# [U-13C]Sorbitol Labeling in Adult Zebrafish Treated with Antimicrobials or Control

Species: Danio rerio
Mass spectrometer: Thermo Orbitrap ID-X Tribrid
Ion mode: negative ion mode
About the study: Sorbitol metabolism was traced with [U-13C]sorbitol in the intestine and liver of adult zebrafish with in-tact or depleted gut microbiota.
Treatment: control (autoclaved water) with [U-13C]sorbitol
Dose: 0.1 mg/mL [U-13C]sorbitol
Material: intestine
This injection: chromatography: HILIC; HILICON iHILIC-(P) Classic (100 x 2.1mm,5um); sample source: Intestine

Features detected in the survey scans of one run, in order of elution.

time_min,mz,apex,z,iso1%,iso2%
1.39,299.132,9.8e3,-,-,-
1.39,871.533,9.5e3,-,-,-
1.39,237.108,8.9e3,-,-,-
1.39,321.138,8.7e3,-,-,-
1.39,427.199,7.4e3,-,-,-
1.39,156.991,7.4e3,-,-,-
1.39,418.190,7.3e3,-,-,-
1.39,225.149,7.2e3,-,-,-
1.40,302.143,7.9e4,1,15,-
1.40,301.627,3.9e4,2,31,-
1.40,350.200,3.8e4,-,-,-
1.40,320.154,3.7e4,-,-,-
1.40,394.169,2.8e4,1,23,-
1.40,183.066,2.7e4,-,-,-
1.40,621.401,2.6e4,1,47,-
1.40,220.147,2.0e4,-,-,-
1.40,364.216,1.9e4,-,-,-
1.40,862.557,1.5e4,-,-,-
1.40,316.158,1.3e4,-,-,-
1.40,860.538,1.2e4,-,-,-
1.40,439.199,1.1e4,-,-,-
1.40,291.091,1.0e4,-,-,-
1.40,758.498,1.0e4,-,-,-
1.40,528.263,9.3e3,-,-,-
1.40,436.180,8.2e3,-,-,-
1.40,392.155,6.9e3,-,-,-
1.41,396.185,5.0e4,-,-,-
1.41,466.227,4.4e4,1,40,-
1.41,483.273,3.7e4,-,-,-
1.41,498.253,1.6e4,-,-,-
1.41,428.211,1.2e4,-,-,-
1.41,509.258,1.1e4,-,-,-
1.41,479.265,8.3e3,-,-,-
1.41,760.512,8.0e3,-,-,-
1.41,348.185,1.3e5,1,16,-
1.41,269.139,5.1e4,1,20,-
1.41,422.258,5.0e4,1,22,-
1.41,360.185,3.3e4,1,25,-
1.41,342.138,2.8e4,-,-,-
1.41,833.518,1.7e4,-,-,-
1.41,301.130,1.7e4,-,-,-
1.41,315.065,1.5e4,-,-,-
1.41,430.226,1.2e4,-,-,-
1.41,275.059,1.1e4,-,-,-
1.41,324.127,9.9e3,-,-,-
1.41,412.216,8.9e3,-,-,-
1.42,512.278,2.5e4,-,-,-
1.42,213.149,2.0e4,-,-,-
1.42,417.214,1.1e4,-,-,-
1.42,475.248,1.0e4,-,-,-
1.42,330.138,6.9e3,-,-,-
1.43,346.133,8.3e4,1,17,-
1.43,228.070,2.5e4,-,-,-
1.43,385.169,1.9e4,-,-,-
1.43,75.009,1.3e4,-,-,-
1.43,316.122,1.2e4,-,-,-
1.43,799.597,1.2e4,-,-,-
1.43,155.071,1.0e4,-,-,-
1.44,368.130,4.2e4,-,-,-
1.44,244.137,3.2e4,-,-,-
1.44,502.248,2.8e4,1,33,-
1.44,276.127,2.1e4,-,-,-
1.44,373.188,1.3e4,-,-,-
1.44,800.601,1.2e4,-,-,-
1.44,253.111,1.0e4,-,-,-
1.44,306.138,7.3e3,-,-,-
1.44,362.154,7.1e3,-,-,-
1.44,227.165,5.6e3,-,-,-
1.44,346.169,1.3e5,1,18,-
1.44,264.127,2.7e4,-,-,-
1.44,418.227,2.1e4,-,-,-
1.44,358.169,2.0e4,-,-,-
1.44,392.175,1.6e4,-,-,-
1.44,130.087,1.6e4,-,-,-
1.44,402.195,1.5e4,-,-,-
1.44,370.127,1.4e4,-,-,-
1.44,274.202,1.4e4,-,-,-
1.44,347.117,1.3e4,-,-,-
1.44,388.245,1.3e4,-,-,-
1.44,215.129,1.3e4,-,-,-
1.44,405.214,1.2e4,-,-,-
1.44,539.269,1.2e4,-,-,-
1.44,180.030,8.9e3,-,-,-
1.44,243.196,7.1e3,-,-,-
1.44,488.269,6.6e3,-,-,-
1.45,440.211,1.4e5,1,32,-
1.45,511.274,7.7e4,-,-,-
1.45,416.211,4.5e4,-,-,-
1.45,368.154,4.2e4,-,-,-
1.45,318.138,3.2e4,1,20,-
1.45,557.315,2.3e4,-,-,-
1.45,637.396,2.0e4,-,-,-
1.45,255.123,1.9e4,-,-,-
1.45,183.102,1.5e4,-,-,-
1.45,482.222,1.5e4,-,-,-
1.45,116.071,1.3e4,-,-,-
1.45,146.024,1.3e4,-,-,-
1.45,143.035,8.4e3,-,-,-
1.45,82.041,8.0e3,-,-,-
1.45,295.122,7.1e3,-,-,-
